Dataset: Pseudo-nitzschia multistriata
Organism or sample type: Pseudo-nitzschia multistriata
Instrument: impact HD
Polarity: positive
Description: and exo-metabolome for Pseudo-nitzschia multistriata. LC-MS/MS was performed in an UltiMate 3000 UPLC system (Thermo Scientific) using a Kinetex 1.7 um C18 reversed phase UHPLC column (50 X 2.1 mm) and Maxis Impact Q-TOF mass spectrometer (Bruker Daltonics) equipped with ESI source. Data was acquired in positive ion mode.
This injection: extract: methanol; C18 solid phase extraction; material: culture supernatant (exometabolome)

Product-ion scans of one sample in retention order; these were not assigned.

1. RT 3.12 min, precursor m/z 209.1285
#Product m/z	Height (%)
105.0293	8
107.0447	5
109.0252	6
119.0484	6
123.0425	7
135.0450	10
137.0253	10
139.0402	5
151.0431	35
151.0792	32
152.0488	7
153.0589	9
179.0781	45
192.0212	9
193.0284	10
193.0958	43
194.1030	28
209.1288	100

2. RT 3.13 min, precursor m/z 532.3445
#Product m/z	Height (%)
86.9994	12
89.0156	33
98.9426	10
133.0507	41
147.0470	66
149.0634	10
159.0496	14
173.0667	24
177.0620	27
187.0843	18
191.0791	58
209.1291	100
210.1315	12
228.2463	18
229.1354	16
233.1315	63
234.1358	12
277.1620	64

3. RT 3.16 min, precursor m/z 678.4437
#Product m/z	Height (%)
89.0156	42
133.0504	100
161.0653	27
163.0801	10
173.0671	19
177.0835	47
191.0799	30
205.0973	35
217.0988	13
235.1110	35
247.1479	34
268.2434	12
273.1671	19
291.1790	96
292.1828	20
335.2075	15
661.4181	27
678.4448	30

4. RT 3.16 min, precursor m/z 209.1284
#Product m/z	Height (%)
105.0290	11
107.0440	9
109.0247	9
119.0469	10
135.0444	13
137.0243	11
139.0400	15
148.0794	14
151.0424	29
151.0800	21
153.0587	13
155.0754	28
167.0750	9
179.0774	49
192.1134	17
193.0962	36
194.1026	29
209.1287	100

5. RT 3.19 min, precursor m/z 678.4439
#Product m/z	Height (%)
89.0154	44
133.0502	97
161.0648	31
173.0662	20
175.0822	15
177.0835	42
191.0794	31
205.0974	48
235.1105	34
247.1488	31
273.1678	20
291.1784	100
292.1821	21
331.1180	24
335.2090	17
387.1825	20
661.4142	22
678.4455	29

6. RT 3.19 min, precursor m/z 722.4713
#Product m/z	Height (%)
86.9998	29
89.0158	47
133.0502	96
161.0643	31
175.0817	19
177.0838	57
191.0791	25
205.0966	40
235.1101	36
247.1499	37
273.1673	19
291.1790	100
331.1183	28
335.2055	32
387.1861	29
388.1862	17
705.4437	24
722.4707	44

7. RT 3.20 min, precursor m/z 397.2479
#Product m/z	Height (%)
105.0292	17
111.0045	6
117.0317	10
119.0472	6
130.0417	11
131.0494	5
135.0454	7
145.0677	100
146.0713	7
147.0835	13
151.0421	7
155.0418	6
159.0488	10
161.0657	5
163.0804	9
173.0670	25
189.1005	5
191.0788	18

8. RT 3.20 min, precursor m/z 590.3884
#Product m/z	Height (%)
89.0156	48
133.0518	58
161.0645	36
173.0683	26
177.0849	33
191.0797	22
205.0966	35
220.1087	44
221.0948	61
235.1106	34
239.1077	33
247.1490	48
276.1778	76
291.1791	61
295.1743	100
335.2067	26
492.3645	32
590.3912	45

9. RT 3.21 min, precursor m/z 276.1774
#Product m/z	Height (%)
91.0111	2
133.0650	2
136.0408	56
137.0445	6
159.0494	2
161.0665	2
164.0399	100
165.0429	8
192.1110	2
203.0662	3
204.0742	2
205.0830	2
218.0951	4
220.1100	45
221.1132	7
230.0749	5
276.1776	29

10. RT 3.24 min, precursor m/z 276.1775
#Product m/z	Height (%)
97.9812	4
105.0286	2
119.0461	2
136.0407	54
137.0445	6
164.0401	100
165.0434	11
174.0267	2
203.0609	10
204.0751	3
217.1345	2
218.0933	3
220.1093	50
221.1135	8
230.0740	16
231.0750	3
276.1778	11

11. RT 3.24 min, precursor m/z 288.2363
#Product m/z	Height (%)
88.0314	52
95.0430	19
106.0459	100
109.0628	15
119.0473	18
143.0531	24
145.0672	26
157.0694	26
159.0854	17
173.0674	18
185.0686	15
187.0828	17
213.1051	18
225.1047	17
227.1782	51
243.1540	46
255.1543	46
270.2229	19

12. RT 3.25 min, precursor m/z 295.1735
#Product m/z	Height (%)
81.0244	23
91.0108	28
93.0272	23
95.0421	35
105.0295	34
107.0451	24
109.0259	22
109.0608	36
121.0635	22
133.0656	44
135.0452	21
147.0839	25
151.0795	100
159.0863	21
165.0235	24
175.0827	27
193.0946	31
293.1930	21
